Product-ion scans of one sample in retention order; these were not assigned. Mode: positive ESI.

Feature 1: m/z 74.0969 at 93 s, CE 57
74.0970	1000
58.0657	30
56.0500	23
57.0705	21
59.0736	16

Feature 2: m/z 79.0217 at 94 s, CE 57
63.9983	1000
79.0217	973
61.0112	234
62.0191	77
62.9905	34

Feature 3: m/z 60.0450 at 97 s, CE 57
60.0450	1000
60.0814	24

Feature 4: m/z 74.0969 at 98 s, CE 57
74.0970	1000
57.0706	37
56.0500	18

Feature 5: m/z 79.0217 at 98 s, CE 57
63.9983	1000
79.0217	964
61.0113	240
62.0191	70
62.9905	39

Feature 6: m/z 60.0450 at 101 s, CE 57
60.0450	1000
60.0814	256

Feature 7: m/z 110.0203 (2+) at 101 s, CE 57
87.0045	1000
113.9638	261
82.0653	214
131.9745	170
98.5113	150
82.0403	140
55.0296	138
195.9127	132
210.0796	127
72.9375	125
172.4365	115
137.6037	114
140.1515	109
69.5934	107

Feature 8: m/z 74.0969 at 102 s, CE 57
74.0970	1000
57.0705	218
56.0501	13
57.0340	13
56.0303	7
64.0955	6

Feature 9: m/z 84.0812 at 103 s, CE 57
84.0812	1000
56.0501	341
67.0546	41

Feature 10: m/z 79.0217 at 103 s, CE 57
63.9983	1000
79.0217	943
61.0113	242
62.0191	70
62.9905	37

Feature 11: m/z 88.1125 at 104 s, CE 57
88.1125	1000
57.0453	40
70.0656	40
60.0814	26
64.9954	17

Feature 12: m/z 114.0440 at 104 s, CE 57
86.0717	1000
72.0450	188
104.0821	161

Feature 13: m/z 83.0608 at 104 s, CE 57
83.0609	1000
56.0501	105
55.0550	17

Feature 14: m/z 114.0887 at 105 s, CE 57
86.0718	1000
72.0450	171
104.0820	160

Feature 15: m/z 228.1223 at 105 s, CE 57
114.0665	1000
115.0704	721
86.0719	29

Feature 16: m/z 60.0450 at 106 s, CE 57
60.0450	1000
60.0643	130
60.0813	99

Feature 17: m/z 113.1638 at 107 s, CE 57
69.0453	1000
86.0719	771
70.0292	642
72.0451	422
54.9656	343

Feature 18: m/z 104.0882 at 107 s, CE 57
60.0813	1000
58.0657	211
59.0735	46

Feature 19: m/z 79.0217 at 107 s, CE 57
63.9983	1000
79.0217	925
61.0112	222
62.0191	72
62.9905	42

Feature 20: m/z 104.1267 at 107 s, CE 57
60.0814	1000
58.0658	207
59.0735	47

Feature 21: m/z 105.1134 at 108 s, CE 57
105.1108	1000
61.0847	210
60.0814	138
59.0691	45
58.0657	35

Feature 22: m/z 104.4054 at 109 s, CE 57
60.0814	1000
58.0658	252
59.0736	65

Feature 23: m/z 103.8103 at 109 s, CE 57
60.0814	1000
58.0658	212
59.0735	47

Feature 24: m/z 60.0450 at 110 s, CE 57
60.0450	1000
60.0814	242

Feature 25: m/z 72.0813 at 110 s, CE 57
72.0813	1000
55.0548	110
57.0579	51
56.0500	13
53.0392	6

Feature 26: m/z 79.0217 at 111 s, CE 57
63.9983	1000
79.0217	900
61.0113	242
62.0190	73
62.9906	40

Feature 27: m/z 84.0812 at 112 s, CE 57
84.0812	1000
56.0501	314
55.0548	37
67.0547	23
69.0579	22

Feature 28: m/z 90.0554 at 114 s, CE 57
90.0553	1000
72.0811	532
65.0147	191
78.4570	180
83.7947	176
63.8330	161

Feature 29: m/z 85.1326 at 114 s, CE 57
68.0502	1000

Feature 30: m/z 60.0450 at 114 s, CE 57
60.0450	1000
60.0643	481
60.0581	166

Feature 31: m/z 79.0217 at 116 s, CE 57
63.9983	1000
79.0217	1000
61.0112	232
62.0191	75
62.9905	35

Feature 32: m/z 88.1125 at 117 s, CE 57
88.1125	1000
70.0656	268
71.0495	93
53.0391	70
60.0812	31

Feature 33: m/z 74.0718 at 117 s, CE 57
57.0453	1000
74.0718	352

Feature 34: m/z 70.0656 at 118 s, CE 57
70.0656	1000
68.0500	22

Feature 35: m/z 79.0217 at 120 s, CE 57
63.9983	1000
79.0217	958
61.0112	214
62.0191	67
62.9905	38

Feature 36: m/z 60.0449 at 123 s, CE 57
60.0450	1000
60.0643	635
60.0584	192

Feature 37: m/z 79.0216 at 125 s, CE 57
63.9983	1000
79.0217	926
61.0112	221
62.0190	69
62.9905	40

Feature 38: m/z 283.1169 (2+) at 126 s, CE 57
126.0136	1000
304.1114	555
125.0057	397
215.0623	313
260.5876	198
174.5454	194
127.0216	172
81.0339	169
244.1080	152
95.0498	135
197.5813	134
94.0418	111
110.9900	99
82.0419	91

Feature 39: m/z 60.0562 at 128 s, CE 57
60.0562	1000
60.0641	147
60.0451	129

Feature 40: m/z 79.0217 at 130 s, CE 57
63.9983	1000
79.0217	955
61.0112	223
62.0191	72
62.9905	33

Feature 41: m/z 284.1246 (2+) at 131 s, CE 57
126.0137	1000
220.5749	911
88.0220	625
95.0496	569
125.0058	474
198.0462	392
306.1270	366
232.0429	355
81.0340	325
175.5534	312
94.0417	260
138.0917	240
263.0844	209
127.0218	206

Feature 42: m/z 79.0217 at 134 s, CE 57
63.9983	1000
79.0217	973
61.0113	245
62.0191	77
62.9905	41

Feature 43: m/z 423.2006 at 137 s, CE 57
423.2004	1000
324.1325	17

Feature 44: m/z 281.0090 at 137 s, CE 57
281.0090	1000
112.8961	8
139.1452	7

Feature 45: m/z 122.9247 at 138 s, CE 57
80.0501	1000
96.0450	499
52.9495	281
79.1063	258

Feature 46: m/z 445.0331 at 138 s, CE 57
241.9981	1000

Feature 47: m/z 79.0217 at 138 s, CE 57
63.9983	1000
79.0217	958
61.0112	232
62.0190	70
62.9905	44

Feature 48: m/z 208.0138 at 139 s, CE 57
208.0139	1000
131.6003	23
98.4190	23
81.8371	22
87.3663	22
153.7757	20
54.3102	19
93.4502	19
52.1303	18

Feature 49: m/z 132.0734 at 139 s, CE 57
86.0969	1000

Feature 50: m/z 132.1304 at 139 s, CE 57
86.0969	1000

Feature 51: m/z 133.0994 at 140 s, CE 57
87.1002	1000
86.0969	196

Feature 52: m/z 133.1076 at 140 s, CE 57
87.1001	1000
86.0969	228

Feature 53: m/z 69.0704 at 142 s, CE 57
69.0704	1000
53.0392	296
53.0028	218
50.9062	175

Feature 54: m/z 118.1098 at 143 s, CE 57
58.0657	1000
59.0736	512

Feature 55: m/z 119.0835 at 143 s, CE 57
59.0691	1000
58.0657	715
60.0769	569
59.0735	349

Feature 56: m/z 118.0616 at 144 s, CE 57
58.0657	1000
59.0736	501

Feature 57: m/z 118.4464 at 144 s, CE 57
58.0657	1000
59.0735	467

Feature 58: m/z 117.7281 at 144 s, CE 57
58.0657	1000
59.0736	508

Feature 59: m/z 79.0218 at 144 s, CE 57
63.9983	1000
79.0217	888
61.0112	234
62.0191	70
62.9904	34

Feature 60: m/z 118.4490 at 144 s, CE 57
58.0658	1000
59.0736	495

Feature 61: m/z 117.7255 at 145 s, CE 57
58.0658	1000
59.0736	519

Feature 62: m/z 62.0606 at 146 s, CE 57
62.0607	1000
62.0147	77

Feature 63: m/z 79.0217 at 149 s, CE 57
63.9983	1000
79.0217	970
61.0113	224
62.0191	82
62.9905	40

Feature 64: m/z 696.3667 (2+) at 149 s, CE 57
696.3667	1000
403.2678	106
288.0932	52
244.1035	43
226.0928	40
440.2232	29
422.2144	29
571.3612	19
568.3058	18
381.1887	16
159.0512	14
270.0834	14
160.0346	13
484.2172	10

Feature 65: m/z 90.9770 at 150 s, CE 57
91.0545	1000

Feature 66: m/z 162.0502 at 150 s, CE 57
162.0502	1000
60.0812	11
103.0394	7

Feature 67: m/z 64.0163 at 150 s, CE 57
57.7624	1000

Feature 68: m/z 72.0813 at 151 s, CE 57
55.0548	1000
72.0813	680
57.0579	440
56.0501	107
53.0392	53

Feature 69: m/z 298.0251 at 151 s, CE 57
162.0503	1000

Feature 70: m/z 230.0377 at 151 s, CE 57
162.0503	1000

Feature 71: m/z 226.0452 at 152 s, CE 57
226.0452	1000
90.9768	9
117.9876	7
110.0715	6

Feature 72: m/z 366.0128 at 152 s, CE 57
162.0503	1000
298.0249	119
230.0379	51

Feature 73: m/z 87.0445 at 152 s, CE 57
87.0445	1000
70.0374	120
69.0341	22

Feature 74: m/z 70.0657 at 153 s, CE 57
70.0657	1000
68.0501	21

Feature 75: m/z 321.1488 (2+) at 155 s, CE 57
138.0915	1000
125.0058	917
81.0340	906
188.0490	887
315.1488	804
176.0490	680
270.0910	562
109.0764	438
102.0376	435
124.0760	375
224.0976	372
130.0559	353
141.0481	341
156.0769	294

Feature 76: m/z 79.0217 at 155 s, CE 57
63.9983	1000
79.0217	944
61.0113	237
62.0191	68
62.9905	40

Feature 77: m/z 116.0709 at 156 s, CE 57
70.0657	1000
116.0710	135

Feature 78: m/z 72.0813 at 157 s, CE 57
55.0548	1000
72.0813	675
57.0579	454
56.0501	117
53.0392	52

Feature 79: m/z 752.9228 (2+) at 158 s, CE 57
852.4829	1000
215.1392	487
653.3617	371
226.1188	193
635.3512	190
453.2458	155
853.4857	136
340.1617	133
636.3378	124
115.0868	113
638.3505	105
1290.7076	102
183.1493	80
522.2648	66

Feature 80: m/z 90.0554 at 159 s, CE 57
90.0554	1000
54.9458	84
53.5691	79

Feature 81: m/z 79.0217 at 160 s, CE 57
63.9983	1000
79.0217	947
61.0112	224
62.0190	76
62.9905	40

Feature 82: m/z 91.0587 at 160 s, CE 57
91.0596	1000
65.0393	205
87.8109	201

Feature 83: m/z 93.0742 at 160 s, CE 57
93.0742	1000
74.2244	205
59.2680	203
72.0723	194

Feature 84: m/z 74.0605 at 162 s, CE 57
56.0501	1000
74.0606	775
57.0341	431

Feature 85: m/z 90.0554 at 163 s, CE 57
90.0553	1000
73.6766	302
64.2902	254
59.8242	224

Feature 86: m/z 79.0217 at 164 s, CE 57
63.9983	1000
79.0217	938
61.0112	235
62.0191	71
62.9905	39

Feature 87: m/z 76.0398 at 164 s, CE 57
76.0399	1000
61.6415	49
54.9945	45
54.5432	42

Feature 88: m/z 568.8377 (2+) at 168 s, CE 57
230.1136	1000
907.5616	448
84.0812	246
226.1188	244
84.0449	156
115.0869	136
129.1025	115
908.5648	114
86.0969	111
680.4001	101
213.0871	90
808.4926	73
133.0608	63
198.1239	57

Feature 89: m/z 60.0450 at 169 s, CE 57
60.0450	1000
60.0814	23

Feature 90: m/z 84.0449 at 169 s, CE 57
84.0449	1000
56.0501	592

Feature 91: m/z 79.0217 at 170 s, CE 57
63.9983	1000
79.0217	950
61.0112	235
62.0190	77
62.9905	41

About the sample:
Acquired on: Thermo Q Exactive HF hybrid Orbitrap
Sample: treatment: Ranitidinehydrochloride; run type: medium control; medium: Brain Heart Infusion; dose: 20 µM; material: bacterial growth medium; sample source: bacterial growth media
Dataset: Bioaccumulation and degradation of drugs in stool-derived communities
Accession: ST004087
